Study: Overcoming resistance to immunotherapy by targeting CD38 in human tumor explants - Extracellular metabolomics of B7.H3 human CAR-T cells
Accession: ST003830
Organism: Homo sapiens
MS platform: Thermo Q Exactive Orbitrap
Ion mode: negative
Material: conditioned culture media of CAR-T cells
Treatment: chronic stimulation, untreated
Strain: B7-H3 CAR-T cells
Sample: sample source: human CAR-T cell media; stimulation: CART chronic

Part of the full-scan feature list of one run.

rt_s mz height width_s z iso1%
314 175.047 7.9e5 10 - -
314 182.045 7.0e5 21 - -
314 133.996 6.3e5 13 - -
314 353.049 6.2e5 5 - -
314 367.081 6.0e5 14 - -
314 289.103 4.0e5 18 - -
314 136.028 3.9e5 20 - -
314 189.021 3.2e5 14 - -
314 246.080 2.9e5 24 - -
315 103.040 2.2e6 51 - -
315 190.076 1.1e6 14 - -
315 72.993 8.5e5 16 - -
315 195.013 6.8e5 22 - -
315 74.025 2.9e5 57 - -
315 404.100 2.5e5 14 - -
316 72.017 7.7e5 13 - -
316 203.111 4.6e5 37 - -
316 122.024 4.0e5 52 - -
316 226.083 3.4e5 16 - -
316 172.987 2.8e5 17 - -
316 209.083 2.6e5 11 - -
318 552.164 1.0e6 13 1 35
318 293.051 9.4e5 15 1 16
318 232.118 3.7e5 28 - -
318 391.081 2.9e5 16 - -
319 157.013 2.4e6 17 - -
319 110.024 1.4e6 48 - -
319 136.034 1.3e6 16 - -
319 91.046 3.3e5 6 - -
319 299.040 3.0e5 23 - -
319 263.040 2.8e5 41 - -
320 188.056 7.2e5 52 - -
320 160.061 5.8e5 44 - -
320 281.083 2.5e5 18 - -
321 142.051 1.4e6 49 - -
321 247.045 7.7e5 41 - -
321 263.051 4.1e5 16 - -
321 197.005 3.4e5 15 - -
321 281.150 3.0e5 8 - -
322 413.083 1.6e6 42 - -
322 216.087 1.5e6 46 - -
322 75.009 6.1e5 18 - -
322 140.035 4.9e5 21 - -
322 215.082 4.1e5 23 - -
322 152.035 3.9e5 21 - -
322 225.051 3.4e5 37 - -
323 130.081 1.9e6 8 - -
323 347.042 3.9e5 11 - -
323 256.046 3.5e5 32 - -
323 285.024 3.1e5 22 - -
323 289.056 3.1e5 56 - -
323 154.014 2.7e5 47 - -
323 265.057 2.6e5 18 - -
323 399.056 2.5e5 8 - -
323 135.971 2.5e5 68 - -
324 111.008 8.9e5 18 - -
324 241.035 5.4e5 44 - -
324 301.072 4.8e5 15 - -
324 329.051 2.7e5 63 - -
326 353.049 1.1e6 5 - -
326 130.104 7.5e5 5 - -
326 247.062 5.0e5 11 - -
326 288.107 4.4e5 11 - -
326 327.100 4.2e5 22 - -
326 414.086 3.7e5 30 - -
326 200.092 3.5e5 28 - -
326 463.072 3.3e5 33 - -
326 356.079 3.0e5 11 - -
326 396.114 2.9e5 22 - -
326 327.984 2.7e5 13 - -
326 230.120 2.6e5 9 - -
327 229.082 2.4e6 38 1 12
327 302.056 2.4e6 9 - -
327 302.068 1.4e6 15 - -
327 130.047 1.1e6 5 - -
327 185.093 8.7e5 13 - -
327 130.126 7.3e5 11 - -
327 448.163 6.4e5 14 - -
327 84.045 3.4e5 49 - -
327 170.997 3.3e5 45 - -
327 296.100 2.9e5 18 - -
327 256.093 2.7e5 17 - -
327 210.025 2.6e5 8 - -
328 166.054 2.2e6 240 - -
328 328.980 1.3e6 15 1 16
328 278.124 9.2e5 11 - -
328 139.051 7.9e5 37 - -
328 183.006 7.7e5 10 - -
328 130.071 7.6e5 8 - -
328 130.097 7.1e5 13 - -
328 238.127 5.6e5 13 - -
328 150.023 4.5e5 31 - -
328 190.051 4.2e5 21 - -
328 172.097 3.2e5 51 - -
328 276.044 3.0e5 11 - -
328 238.083 3.0e5 33 - -
328 246.954 2.8e5 9 - -
329 89.021 1.7e6 6 - -
329 130.048 1.2e6 7 - -
329 257.030 1.0e6 33 - -
329 250.007 8.9e5 15 - -
329 237.061 4.5e5 11 - -
329 207.077 4.5e5 14 - -
329 173.026 4.1e5 13 - -
329 185.003 3.3e5 6 - -
329 185.056 2.6e5 59 - -
330 130.076 6.3e5 9 - -
330 99.008 6.3e5 16 - -
330 218.066 4.5e5 15 - -
330 114.019 2.9e5 46 - -
330 303.071 2.6e5 13 - -
331 263.022 1.9e6 30 - -
331 103.015 1.7e6 9 - -
331 224.092 1.1e6 15 - -
331 170.079 9.9e5 15 - -
331 165.040 5.8e5 31 - -
331 137.024 5.0e5 31 - -
331 317.101 4.2e5 14 - -
331 323.156 3.3e5 10 - -
331 177.040 2.5e5 21 - -
331 371.062 2.5e5 34 - -
332 136.101 6.9e5 16 - -
332 161.045 5.1e5 49 - -
332 156.066 3.2e5 44 - -
332 240.028 3.0e5 14 - -
332 232.134 3.0e5 15 - -
332 327.996 2.7e5 36 - -
334 283.163 8.6e5 17 - -
334 158.082 6.7e5 17 - -
334 324.092 2.7e5 15 - -
334 310.056 2.5e5 6 - -
335 237.124 2.4e6 53 - -
335 130.127 1.3e6 15 - -
335 390.157 1.1e6 16 - -
335 130.104 9.4e5 11 - -
335 180.103 4.3e5 13 - -
335 198.113 2.6e5 17 - -
335 357.046 2.5e5 24 - -
336 198.150 1.1e6 17 - -
336 228.098 3.7e5 17 - -
336 340.051 2.5e5 20 - -
337 463.035 6.6e5 30 - -
337 169.098 3.9e5 252 - -
337 127.004 3.8e5 15 - -
337 89.014 3.1e5 15 - -
338 89.021 2.3e6 10 - -
338 123.056 2.1e6 15 - -
338 217.052 1.7e6 5 - -
338 154.947 1.0e6 18 - -
338 232.924 8.2e5 10 - -
338 274.073 7.4e5 11 - -
338 89.047 7.4e5 11 - -
338 233.083 5.6e5 25 - -
338 154.051 5.5e5 25 - -
338 96.969 5.0e5 22 - -
338 88.040 4.3e5 48 - -
338 263.057 3.6e5 10 - -
338 116.959 3.3e5 32 - -
338 181.061 3.0e5 28 - -
338 301.056 2.8e5 52 - -
339 298.989 8.0e5 14 - -
339 200.061 4.5e5 30 - -
339 80.012 4.4e5 64 - -
340 201.057 2.0e6 29 - -
340 294.178 5.9e5 174 - -
340 135.066 3.1e5 16 - -
342 117.055 2.8e5 23 - -
342 203.037 2.5e5 23 - -
344 198.954 4.6e5 40 - -
344 231.068 3.3e5 18 - -
345 116.035 4.0e5 34 - -
345 187.028 2.8e5 8 - -
346 89.001 6.7e5 6 - -
347 310.096 7.2e5 85 - -
347 90.030 3.9e5 15 - -
347 201.039 2.7e5 9 - -
347 174.077 2.5e5 26 - -
348 130.083 1.5e6 7 - -
348 258.920 5.3e5 37 - -
350 187.034 1.6e6 17 - -
350 89.033 8.1e5 6 - -
350 130.104 4.4e5 6 - -
350 187.025 2.6e5 17 - -
351 187.030 8.1e5 25 - -
352 130.093 2.4e6 18 - -
352 333.091 2.4e6 5 - -
352 192.048 1.9e6 5 - -
352 232.924 9.6e5 6 - -
352 171.139 2.8e5 53 - -
352 256.046 2.8e5 15 - -
352 258.078 2.7e5 20 - -
353 248.973 2.7e5 11 - -
354 307.056 3.6e5 25 - -
354 409.024 2.6e5 10 - -
354 126.020 2.6e5 13 - -
355 130.076 4.9e5 6 - -
355 256.028 3.3e5 34 - -
355 344.975 3.0e5 24 - -
357 247.062 2.6e6 15 1 11
357 287.989 9.7e5 19 - -
